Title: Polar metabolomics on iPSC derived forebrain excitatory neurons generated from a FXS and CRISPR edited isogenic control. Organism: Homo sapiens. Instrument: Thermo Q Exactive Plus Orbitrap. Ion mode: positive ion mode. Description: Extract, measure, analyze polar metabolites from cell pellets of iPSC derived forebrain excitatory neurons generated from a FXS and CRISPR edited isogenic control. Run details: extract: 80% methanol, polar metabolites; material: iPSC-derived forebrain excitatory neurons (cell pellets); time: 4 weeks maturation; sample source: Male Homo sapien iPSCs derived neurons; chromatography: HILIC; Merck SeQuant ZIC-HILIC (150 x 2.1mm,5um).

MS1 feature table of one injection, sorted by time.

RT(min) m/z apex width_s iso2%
5.48 123.081 5.3e4 19 -
5.48 118.123 4.9e4 12 -
5.50 221.092 1.3e5 10 -
5.50 368.047 1.2e5 7 -
5.50 494.158 1.0e5 6 -
5.50 106.053 8.6e4 13 -
5.50 353.207 6.7e4 23 -
5.52 472.176 3.0e5 7 -
5.55 327.206 4.4e5 14 -
5.55 168.077 1.9e5 12 -
5.55 409.174 1.4e5 14 -
5.55 119.086 1.1e5 27 -
5.57 198.059 4.1e5 10 -
5.57 138.066 4.0e5 20 -
5.57 134.071 3.6e5 26 -
5.57 198.066 3.6e5 10 -
5.57 710.273 2.5e5 10 -
5.57 82.052 1.9e5 16 -
5.57 198.123 1.8e5 7 -
5.57 199.080 1.5e5 6 -
5.60 153.085 4.0e5 17 -
5.60 197.997 3.4e5 17 -
5.60 129.139 1.9e5 22 -
5.60 153.089 1.3e5 13 -
5.62 111.069 2.6e5 19 -
5.62 154.097 2.4e5 26 -
5.64 406.167 2.7e5 23 -
5.67 342.169 3.6e5 14 -
5.67 82.053 1.7e5 14 -
5.69 132.096 4.0e5 6 -
5.69 239.225 3.9e5 16 -
5.69 535.120 3.8e5 24 -
5.69 515.160 3.0e5 9 -
5.69 200.183 1.5e5 20 -
5.69 120.091 1.1e5 21 -
5.71 155.118 3.0e5 7 -
5.71 409.211 3.0e5 26 -
5.71 105.045 2.3e5 23 -
5.74 953.400 4.0e5 11 -
5.74 236.083 3.2e5 14 -
5.74 99.091 2.9e5 13 -
5.74 152.037 2.8e5 18 -
5.74 235.075 2.6e5 20 -
5.74 221.095 2.0e5 16 -
5.74 312.195 1.4e5 9 -
5.74 168.077 1.3e5 21 -
5.76 80.050 3.7e5 19 -
5.76 79.042 2.9e5 27 -
5.76 237.091 2.3e5 16 -
5.76 85.029 1.9e5 21 -
5.76 200.087 1.8e5 21 -
5.76 242.098 1.8e5 9 -
5.76 773.217 1.6e5 20 -
5.76 184.073 1.5e5 14 -
5.79 87.094 2.8e5 13 -
5.79 86.104 2.0e5 13 -
5.79 499.169 1.5e5 20 -
5.79 119.084 1.4e5 27 -
5.81 173.128 4.4e5 17 -
5.81 239.079 3.1e5 21 -
5.81 91.030 1.9e5 140 -
5.83 534.122 4.1e5 24 -
5.83 127.123 3.9e5 6 -
5.83 299.043 3.7e5 10 -
5.83 607.238 2.0e5 18 -
5.83 771.222 1.9e5 21 -
5.83 734.568 1.9e5 16 -
5.83 514.312 1.5e5 10 -
5.83 370.233 1.3e5 16 -
5.83 81.920 1.1e5 9 -
5.86 132.110 1.6e5 11 -
5.86 122.097 1.3e5 62 -
5.86 215.094 1.2e5 13 -
5.88 388.157 3.5e5 11 -
5.88 133.133 1.3e5 16 -
5.90 753.250 3.8e5 13 -
5.90 204.087 3.7e5 19 -
5.90 222.116 2.3e5 26 -
5.90 157.133 1.7e5 13 -
5.90 127.073 1.6e5 11 -
5.90 141.102 1.6e5 39 -
5.90 154.053 1.5e5 14 -
5.90 132.116 1.3e5 11 -
5.90 192.174 1.3e5 20 -
5.90 202.108 1.2e5 27 -
5.90 158.118 1.2e5 27 -
5.90 112.112 1.2e5 10 -
5.90 369.216 9.5e4 13 -
5.93 190.051 4.1e5 22 -
5.93 248.149 3.1e5 17 -
5.93 279.059 2.4e5 34 -
5.93 153.102 1.9e5 39 -
5.93 145.097 1.7e5 89 -
5.93 148.087 1.4e5 45 -
5.93 299.163 1.3e5 7 -
5.93 262.128 1.3e5 12 -
5.93 298.154 1.3e5 6 -
5.93 166.097 1.3e5 17 -
5.93 98.097 1.1e5 19 -
5.93 110.060 9.0e4 13 -
